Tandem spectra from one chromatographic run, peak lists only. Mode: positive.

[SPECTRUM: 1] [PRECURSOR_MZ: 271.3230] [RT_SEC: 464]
173.1136/24
229.1076/17
230.1387/44
249.9087/25
271.3219/100

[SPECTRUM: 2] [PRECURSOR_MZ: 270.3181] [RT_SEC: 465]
85.0996/60
141.0886/57
193.1987/100

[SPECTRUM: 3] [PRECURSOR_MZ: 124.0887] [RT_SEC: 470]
83.0605/1
124.0866/100

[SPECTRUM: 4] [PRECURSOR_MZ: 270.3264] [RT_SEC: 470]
102.0875/61
103.9782/72
150.0932/78
226.0999/100
226.2565/78
242.1649/50

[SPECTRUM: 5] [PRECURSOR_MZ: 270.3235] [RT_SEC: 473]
85.1025/100
168.0267/80
191.1386/90

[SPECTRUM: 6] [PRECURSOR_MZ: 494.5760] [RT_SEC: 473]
133.0813/5
169.0307/4
199.0918/6
205.0865/5
383.2434/7
447.1749/5
448.1507/5
490.4761/4
491.3514/4
492.5048/4
492.5412/8
494.5693/100

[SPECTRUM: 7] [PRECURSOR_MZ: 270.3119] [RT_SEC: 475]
165.1324/100
243.0666/65

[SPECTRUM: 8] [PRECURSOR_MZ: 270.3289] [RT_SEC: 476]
85.0620/74
85.0983/59
143.9661/100
243.1253/50

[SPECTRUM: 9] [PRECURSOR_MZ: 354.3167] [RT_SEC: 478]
75.0259/6
77.0036/11
93.0357/6
113.0784/6
127.0896/7
141.1084/8
177.1632/5
197.2200/6
209.0917/5
230.1421/6
290.2694/6
313.2983/9
331.3030/100
332.3055/17
339.3490/5
349.3244/5
352.1798/5
354.3152/48

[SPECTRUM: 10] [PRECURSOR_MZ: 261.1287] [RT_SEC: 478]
85.0293/8
133.0559/7
162.0748/14
164.0428/6
243.2044/8
259.2827/10
261.1293/100

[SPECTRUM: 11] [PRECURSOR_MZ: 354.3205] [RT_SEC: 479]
75.0239/9
77.0055/17
87.0631/5
95.0144/10
99.0547/4
111.1141/4
130.0748/5
135.0875/4
177.1358/6
313.2910/17
314.3010/10
331.3015/100
332.3081/14
332.3773/5
333.2926/4
335.3397/5
349.3119/10
354.3167/47

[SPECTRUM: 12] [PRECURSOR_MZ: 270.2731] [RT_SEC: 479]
150.1010/100
211.1257/89
230.1379/69

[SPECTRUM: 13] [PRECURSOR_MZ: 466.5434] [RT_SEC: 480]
149.0935/58
180.0927/67
226.1185/70
242.2840/88
417.1475/100
463.2865/49
464.3948/82

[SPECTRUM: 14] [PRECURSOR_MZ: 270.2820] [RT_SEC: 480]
85.1021/10
95.0864/8
125.0992/7
191.1055/9
231.1136/8
253.1617/5
268.0043/5
270.2809/100

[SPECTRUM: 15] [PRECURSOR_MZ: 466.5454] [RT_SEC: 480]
81.0333/75
85.0997/68
135.0810/100
239.1359/100
351.2336/57

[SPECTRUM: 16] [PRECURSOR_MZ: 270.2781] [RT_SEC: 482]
121.0960/7
127.0979/5
163.1055/7
226.1106/9
229.1218/7
230.1439/15
268.2636/8
270.2807/100

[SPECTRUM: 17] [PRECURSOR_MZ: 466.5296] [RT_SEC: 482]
85.1018/7
151.0139/7
204.9878/5
231.1509/9
356.0681/6
464.9613/6
466.5339/100

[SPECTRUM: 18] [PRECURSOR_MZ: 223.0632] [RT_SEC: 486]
89.0583/16
119.0863/23
137.9625/27
139.0811/21
149.0520/42
153.9575/21
155.9739/16
156.9815/33
159.9471/14
177.9577/17
198.9736/17
200.9700/21
201.9750/19
207.0314/54
208.9859/20
209.0122/34
210.9899/19
223.0615/100

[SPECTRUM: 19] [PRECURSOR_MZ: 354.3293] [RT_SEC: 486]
77.0047/22
103.0550/7
119.0529/10
129.0745/8
131.0873/19
147.0804/21
155.1263/9
267.1271/7
303.0130/9
311.3019/11
313.2962/20
314.3026/10
315.2733/10
321.3087/9
326.8775/10
331.3033/100
338.3596/9
349.3095/10

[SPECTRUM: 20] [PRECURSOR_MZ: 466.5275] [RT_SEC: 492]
109.0979/5
131.0676/7
225.0367/4
249.0081/5
249.1335/4
265.0180/6
301.1826/5
305.8192/4
316.3014/4
368.8036/5
404.3636/4
404.8667/6
405.0687/4
405.2854/5
423.3896/5
466.5342/100

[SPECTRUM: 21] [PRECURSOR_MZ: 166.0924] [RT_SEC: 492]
83.0583/6
123.0934/5
124.0867/39
125.0685/4
125.0855/7
126.0689/8
149.0715/5
166.0954/100

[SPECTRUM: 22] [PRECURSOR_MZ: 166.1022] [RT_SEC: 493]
107.0489/5
108.8553/4
109.0642/7
121.0758/5
123.0935/8
124.0865/100
125.0722/13
149.0827/6
150.0688/5
150.9992/6

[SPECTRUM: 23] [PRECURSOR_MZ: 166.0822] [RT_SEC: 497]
84.0409/20
124.0345/10
124.0852/100
125.0847/21
148.0886/28
149.0714/7
164.0746/6

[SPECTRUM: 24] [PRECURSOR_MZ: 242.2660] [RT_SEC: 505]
141.1659/100

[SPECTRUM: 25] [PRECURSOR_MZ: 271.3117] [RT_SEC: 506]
85.1018/45
148.0898/61
168.1028/47
230.1315/35
231.1442/100
254.2128/49

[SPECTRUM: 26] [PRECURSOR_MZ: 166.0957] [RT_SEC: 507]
83.0528/4
84.0468/8
85.0408/3
123.0906/3
124.0871/50
124.9768/3
125.0813/8
142.9707/4
148.0876/3
151.0139/2
166.0972/100

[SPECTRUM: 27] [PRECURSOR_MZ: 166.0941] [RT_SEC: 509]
83.0630/4
84.0443/7
110.0711/3
123.0872/2
124.0856/80
125.0668/2
136.1192/3
150.9708/2
166.0966/100

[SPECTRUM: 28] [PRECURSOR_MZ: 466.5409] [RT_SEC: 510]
167.0443/47
239.1448/53
244.9034/85
251.1871/68
275.0570/88
301.0534/53
302.0543/59
421.3630/100
429.3808/56

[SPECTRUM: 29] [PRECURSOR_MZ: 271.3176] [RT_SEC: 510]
83.0199/23
85.1007/22
86.0340/19
130.0460/27
156.0071/15
203.0337/21
203.0733/22
254.2442/18
271.3178/100

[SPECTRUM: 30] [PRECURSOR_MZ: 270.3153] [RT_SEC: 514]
85.0976/5
111.0507/6
148.0798/5
183.0901/5
187.1100/4
230.1372/8
239.9134/4
242.0936/5
244.0903/6
251.1992/5
254.2024/7
270.3124/100

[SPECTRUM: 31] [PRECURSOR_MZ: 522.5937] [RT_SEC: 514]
99.0779/4
142.9262/4
190.8972/5
191.9008/6
292.8260/6
405.2106/5
421.3270/3
446.7146/4
520.5873/6
522.6003/100

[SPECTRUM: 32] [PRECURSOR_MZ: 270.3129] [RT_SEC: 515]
85.1050/10
163.1422/7
168.1765/13
225.0802/10
228.1083/6
230.1490/7
249.8764/11
254.1406/5
268.3102/7
270.3156/100

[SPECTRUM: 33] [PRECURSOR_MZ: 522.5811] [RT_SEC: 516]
163.0853/48
188.9036/76
190.9003/100
207.0990/34
214.9881/52
265.2488/48
270.3140/40
283.2589/26
299.0585/56
322.7991/29
327.2189/44
454.3004/40
496.8182/40
506.1002/40
519.3146/29
520.5800/69

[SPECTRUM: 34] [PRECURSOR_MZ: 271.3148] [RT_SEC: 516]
85.1000/32
190.0580/32
228.9639/29
230.1459/32
239.2678/29
266.9306/34
271.3164/100

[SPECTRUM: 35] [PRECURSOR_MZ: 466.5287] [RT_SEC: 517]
180.1057/53
212.2428/47
283.0191/56
325.0885/44
398.9842/61
421.3398/50
449.2840/47
464.5645/100
464.7685/56

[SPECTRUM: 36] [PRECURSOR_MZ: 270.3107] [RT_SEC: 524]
81.0705/4
113.0260/3
125.0696/4
201.0674/4
206.1947/3
227.0799/2
268.2029/3
270.3145/100

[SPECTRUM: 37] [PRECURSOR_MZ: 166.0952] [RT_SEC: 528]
83.0556/5
109.0794/4
122.9833/2
124.0866/49
125.0709/11
125.1056/3
126.0653/3
144.9680/2
148.0886/2
149.0833/4
150.0613/4
166.0972/100

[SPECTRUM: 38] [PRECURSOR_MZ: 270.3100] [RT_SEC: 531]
79.0567/100
85.1031/69
112.0726/72
140.9650/41
143.0701/67
148.0883/56
149.0697/64
178.9849/74
223.1078/64
230.1351/59
231.0885/69

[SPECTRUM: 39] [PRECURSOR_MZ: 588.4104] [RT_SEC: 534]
87.0428/35
117.0927/39
156.0064/35
168.1279/37
175.1341/100
185.1164/40
185.9537/30
186.1217/50
221.0704/28
233.1795/29
248.1658/41
309.3284/30
418.2423/33
422.7554/30
547.9614/39
559.0204/49
586.0399/41
586.4490/37

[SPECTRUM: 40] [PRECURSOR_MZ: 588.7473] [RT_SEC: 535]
117.0916/44
133.1012/38
175.1298/73
186.1209/35
243.0551/33
267.1655/57
273.1815/100
287.2561/44
310.3110/54
332.2354/32
387.2238/35
389.2469/65
409.2546/51
545.7540/52
546.1990/57
558.0198/94
564.3785/43
586.0386/49

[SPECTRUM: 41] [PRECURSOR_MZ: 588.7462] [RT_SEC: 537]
82.0316/81
169.0777/74
175.1308/100
187.1294/70
207.1454/58
233.1750/84
243.9383/56
258.1173/91
265.0039/65
271.1535/60
310.3130/74
311.3021/56
313.1910/56
322.2453/58
324.3620/63
343.2200/58
391.3216/74
583.0565/77

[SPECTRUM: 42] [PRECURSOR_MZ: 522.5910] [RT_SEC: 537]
89.0565/23
147.1151/21
157.1172/29
169.9223/19
190.9021/100
191.8993/46
219.0040/29
224.0601/22
225.0773/21
270.3202/20
290.8228/34
295.0861/21
307.8990/21
354.2114/22
358.0856/22
400.1938/25
431.2287/20
520.5330/21

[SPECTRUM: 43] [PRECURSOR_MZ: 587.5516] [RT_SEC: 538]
81.0283/9
82.0380/11
175.1311/16
178.0045/8
179.1266/8
186.1223/11
244.1658/12
267.1677/9
273.1865/8
303.0740/11
331.2104/9
331.2610/8
345.1232/7
553.3643/10
583.3864/9
583.8805/8
584.4089/12
587.5488/100

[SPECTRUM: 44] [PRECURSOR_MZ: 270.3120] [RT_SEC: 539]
85.0988/4
101.0707/3
107.9628/4
131.0862/3
149.0644/3
156.0166/3
181.0776/2
227.2528/4
270.3145/100

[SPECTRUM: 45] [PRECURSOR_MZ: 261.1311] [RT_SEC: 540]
122.0474/5
149.0644/11
160.0865/5
173.0590/5
217.1561/8
259.1541/10
261.1314/100

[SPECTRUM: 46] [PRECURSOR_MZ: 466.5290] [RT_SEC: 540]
148.0862/4
160.9122/4
162.9070/3
223.1447/3
233.1892/3
282.9766/2
299.0414/3
309.7841/3
407.1934/4
407.2229/3
409.1679/3
423.3272/3
462.7260/2
464.2277/3
466.5358/100

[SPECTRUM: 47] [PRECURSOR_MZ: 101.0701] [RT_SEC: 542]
82.0668/5
101.0698/100

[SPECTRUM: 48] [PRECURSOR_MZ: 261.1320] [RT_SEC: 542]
159.0657/11
190.0840/8
214.9894/6
220.1288/5
261.1297/100

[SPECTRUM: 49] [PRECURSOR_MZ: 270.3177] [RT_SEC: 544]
85.0998/4
113.1301/4
168.1201/4
196.1298/5
270.3149/100

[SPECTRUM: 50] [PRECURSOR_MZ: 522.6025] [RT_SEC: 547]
122.0216/3
133.0822/4
147.0109/2
184.0359/3
188.9120/6
190.8992/19
191.9049/2
208.9096/3
227.1971/2
290.8333/4
299.0630/3
308.8445/2
358.0862/3
405.2565/2
447.2922/4
479.4867/4
520.5894/11
522.5955/100

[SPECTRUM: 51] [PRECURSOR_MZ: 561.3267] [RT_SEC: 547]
281.2961/15
282.2779/86
283.2837/6
299.3040/11
309.3270/13
310.3096/100
311.3180/3
327.3379/10
559.3810/5
559.5189/4
561.3320/6

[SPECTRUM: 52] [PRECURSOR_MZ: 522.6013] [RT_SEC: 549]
125.0833/3
188.9059/3
190.9020/29
191.8981/3
208.0000/3
208.9079/6
254.0409/3
262.0607/2
283.2599/2
293.9750/3
306.8411/3
308.9597/2
370.7378/3
478.8179/3
519.2663/3
519.4299/2
520.5800/8
522.5962/100

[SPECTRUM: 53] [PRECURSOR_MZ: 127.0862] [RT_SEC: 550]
84.0830/100
85.0456/93

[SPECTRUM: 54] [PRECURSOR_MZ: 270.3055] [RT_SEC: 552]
85.0681/52
86.1039/60
111.0575/65
114.1218/31
127.0149/100
145.0774/38
184.8757/31
189.0685/40
229.0975/42
229.1737/46
230.1320/33

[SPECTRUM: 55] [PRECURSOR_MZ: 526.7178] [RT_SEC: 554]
101.0704/8
123.1096/9
184.8831/10
188.9077/10
190.9023/100
191.1056/8
191.9019/19
192.9033/18
208.9121/22
213.9779/8
221.1473/11
240.9378/10
357.1273/9
405.2617/10
523.6000/71
524.4028/13
524.6068/32
524.8356/19

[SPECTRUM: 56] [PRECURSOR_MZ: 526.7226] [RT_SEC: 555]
89.0622/7
169.0387/9
184.8856/11
190.8491/9
190.9013/100
191.9040/22
192.9083/12
206.9176/7
208.9161/9
236.9376/7
352.8036/7
358.8257/14
470.8712/7
509.4153/9
510.3239/7
523.5989/49
524.6080/23
524.7896/7

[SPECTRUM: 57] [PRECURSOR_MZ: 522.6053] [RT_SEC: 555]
89.0594/21
169.0361/21
188.9040/26
190.9008/100
191.1164/24
191.9038/21
208.9140/34
253.0966/26
256.9304/25
278.8166/24
284.8781/27
290.8248/26
320.9893/23
358.8195/22
455.0166/27
474.3494/24
485.1046/33
520.5854/70

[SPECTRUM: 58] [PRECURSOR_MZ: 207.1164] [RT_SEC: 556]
124.0856/17
125.0681/4
136.0875/5
147.0945/5
148.0580/4
148.0873/21
149.1048/6
150.0643/32
164.0901/6
164.1496/7
165.1123/100
166.0988/18
167.0793/4
190.0929/4

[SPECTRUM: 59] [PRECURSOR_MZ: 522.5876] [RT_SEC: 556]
89.0591/14
162.0577/14
181.9423/10
182.8683/11
188.9024/14
190.0913/14
190.9005/100
191.9009/13
208.9258/14
211.0988/11
216.9221/12
239.9984/12
246.8425/11
290.8196/13
311.2928/9
353.0826/10
475.9902/10
520.2415/10

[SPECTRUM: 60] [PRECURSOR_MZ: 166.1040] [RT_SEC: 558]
83.0601/4
84.0444/11
85.0502/3
111.0861/2
124.0870/100
125.0556/2
125.0849/6
147.0849/2
148.0840/4

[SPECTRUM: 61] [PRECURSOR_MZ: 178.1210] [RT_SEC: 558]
110.0373/6
117.0553/14
119.0476/12
132.0812/6
135.0325/8
149.1042/9
151.0844/6
178.1243/100

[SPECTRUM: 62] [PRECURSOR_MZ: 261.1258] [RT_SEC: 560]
80.9478/77
179.1027/49
191.1142/68
201.1471/38
202.0969/100
220.1243/49
245.2233/49

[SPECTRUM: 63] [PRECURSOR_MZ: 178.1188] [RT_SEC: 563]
109.0251/22
119.0485/100
121.0761/16
124.0738/19
131.0724/18
136.0843/28
137.0769/26
149.0868/23

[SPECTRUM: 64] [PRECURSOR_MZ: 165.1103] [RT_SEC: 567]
82.0688/4
84.0437/6
107.0603/3
119.0578/3
122.0697/4
124.0855/100
125.0702/12
136.0860/2
148.0868/17
165.1100/76

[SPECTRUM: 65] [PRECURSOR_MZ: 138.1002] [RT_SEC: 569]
109.0737/10
138.1029/100

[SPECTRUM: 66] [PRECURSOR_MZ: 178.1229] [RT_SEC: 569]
96.0810/8
119.0463/34
125.0725/8
137.1120/5
161.1084/4
178.1243/100

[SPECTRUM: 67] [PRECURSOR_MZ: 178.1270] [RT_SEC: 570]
84.0800/32
91.0502/75
109.0780/31
119.0483/100
120.0820/51
134.0739/29
136.0864/29

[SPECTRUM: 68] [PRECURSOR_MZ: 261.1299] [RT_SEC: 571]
80.9428/7
106.0057/8
124.0750/7
126.0263/16
132.0568/7
137.0894/4
146.0936/4
158.9640/10
161.0957/7
179.1342/5
219.1621/4
246.1707/7
259.1258/6
261.1320/100

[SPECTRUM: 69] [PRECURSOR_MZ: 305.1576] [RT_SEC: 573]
91.0536/7
149.0910/4
173.0854/4
212.2354/8
248.0688/3
258.0048/7
273.1761/4
303.1075/5
305.1568/100

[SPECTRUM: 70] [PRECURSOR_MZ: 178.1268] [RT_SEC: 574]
84.0540/5
91.0540/7
108.0846/5
119.0455/17
124.0855/6
130.0612/5
134.0677/7
136.0836/4
137.0270/8
161.9379/4
178.1238/100

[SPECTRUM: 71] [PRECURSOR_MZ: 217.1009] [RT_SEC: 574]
80.9495/13
87.9742/5
90.9766/5
92.0501/6
134.0941/9
174.0918/10
178.0709/6
189.1372/7
217.1038/100

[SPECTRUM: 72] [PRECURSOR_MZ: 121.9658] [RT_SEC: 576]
98.0558/58
121.9685/100

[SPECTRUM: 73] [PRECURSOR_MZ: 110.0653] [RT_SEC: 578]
99.5110/100

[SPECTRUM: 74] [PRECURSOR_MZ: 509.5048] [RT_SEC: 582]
79.0516/8
107.9702/16
168.0178/9
171.0609/9
240.0016/14
253.2638/9
254.2491/81
255.2528/27
271.2746/13
281.3017/34
282.2796/100
283.2790/15
299.3047/11
435.7609/9
493.3400/9
503.0391/9
506.4640/9
509.5086/73

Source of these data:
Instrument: maXis
Study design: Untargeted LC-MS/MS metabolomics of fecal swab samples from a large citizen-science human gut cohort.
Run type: blank
Data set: AmericanGut3K dataset
